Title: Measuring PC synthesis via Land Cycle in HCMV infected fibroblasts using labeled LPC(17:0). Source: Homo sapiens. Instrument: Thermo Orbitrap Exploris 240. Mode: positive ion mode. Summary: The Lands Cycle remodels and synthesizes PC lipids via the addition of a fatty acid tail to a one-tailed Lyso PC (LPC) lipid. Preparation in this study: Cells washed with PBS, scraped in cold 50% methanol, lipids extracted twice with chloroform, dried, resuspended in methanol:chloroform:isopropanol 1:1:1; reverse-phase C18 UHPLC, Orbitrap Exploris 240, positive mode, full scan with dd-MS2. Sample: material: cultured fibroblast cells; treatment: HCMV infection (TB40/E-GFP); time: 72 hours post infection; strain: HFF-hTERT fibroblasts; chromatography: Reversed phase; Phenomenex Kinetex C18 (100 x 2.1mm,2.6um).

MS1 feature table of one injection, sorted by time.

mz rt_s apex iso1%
548.5403 552 7.0e4 -
896.7102 553 6.5e5 62
920.7101 553 4.2e5 61
878.6998 553 1.9e5 -
631.6137 553 1.3e5 41
822.6742 553 1.1e5 -
676.6608 554 7.5e4 63
429.4090 554 6.9e4 -
906.2595 554 5.5e5 80
415.3936 554 1.2e5 38
457.4405 554 8.3e4 -
1030.8051 555 1.0e5 70
830.6636 556 8.4e5 58
852.6459 556 3.8e5 47
874.6231 556 1.5e5 50
638.6442 556 8.8e4 62
843.7316 557 4.6e5 61
517.4956 557 7.9e4 -
865.7127 557 7.5e4 -
856.6788 558 4.4e5 56
878.6614 558 1.9e5 60
1056.8203 559 7.6e4 65
777.7608 559 8.4e5 48
737.7496 559 7.7e5 50
676.6405 559 4.0e5 51
694.6820 559 2.5e5 37
709.7185 559 2.3e5 49
776.7653 559 2.2e5 -
946.7253 559 1.3e5 74
694.6523 559 9.2e4 -
791.7775 559 7.1e4 50
614.6232 560 2.1e5 52
1322.2642 560 2.0e5 85
688.6002 560 1.9e5 47
740.6147 560 1.8e5 71
763.7468 560 1.7e5 36
858.6936 560 1.6e5 51
723.7340 560 1.3e5 58
716.6340 560 1.1e5 -
795.7726 560 1.0e5 -
1062.9039 560 7.9e4 -
1300.2816 560 7.7e4 99
735.7143 560 7.2e4 -
734.5975 560 6.9e4 -
679.4308 561 4.2e5 47
780.5513 561 3.7e5 51
697.6279 561 1.2e5 -
766.5355 561 7.1e4 -
698.6423 562 4.7e5 57
1297.1965 562 9.6e4 119
743.5415 562 7.0e4 -
886.7174 562 6.9e4 -
777.7828 563 5.3e5 52
481.4250 563 4.5e5 35
884.7102 563 3.0e5 -
556.5297 563 2.5e5 23
803.7773 563 1.2e5 66
605.5482 563 1.2e5 -
702.6576 563 9.7e4 -
588.6081 563 9.7e4 -
855.7033 563 9.6e4 -
763.7664 563 8.6e4 60
561.4846 563 8.5e4 -
283.2632 563 8.3e4 -
712.6452 564 5.3e5 53
691.5274 564 1.3e5 46
697.6093 564 1.2e5 -
583.5666 564 8.8e4 -
560.5763 564 6.0e5 40
509.4562 564 4.7e5 32
784.7200 564 3.3e5 62
1300.1235 564 3.0e5 82
693.7232 564 1.9e5 63
685.6162 564 1.6e5 -
804.6841 564 1.5e5 -
692.6180 564 1.1e5 58
972.7413 564 1.0e5 -
735.5730 564 9.9e4 -
1323.2124 564 9.8e4 81
653.5713 564 8.1e4 -
724.6806 565 3.1e5 -
831.7028 565 2.2e5 -
728.6624 565 1.6e5 -
700.6303 565 1.5e5 -
423.4562 565 1.4e5 -
580.6023 565 1.4e5 41
812.7518 565 1.2e5 -
1023.7488 565 8.8e4 80
773.5043 565 8.1e4 -
880.6782 565 7.3e4 -
578.5873 565 7.0e4 -
625.5766 566 7.6e5 50
709.5287 566 2.3e5 50
885.7133 566 1.8e5 -
732.5338 566 1.7e5 -
851.5202 566 1.2e5 -
355.0699 566 7.9e4 -
919.5075 566 7.5e4 -
1267.1726 566 9.2e5 73
698.6655 566 7.8e5 52
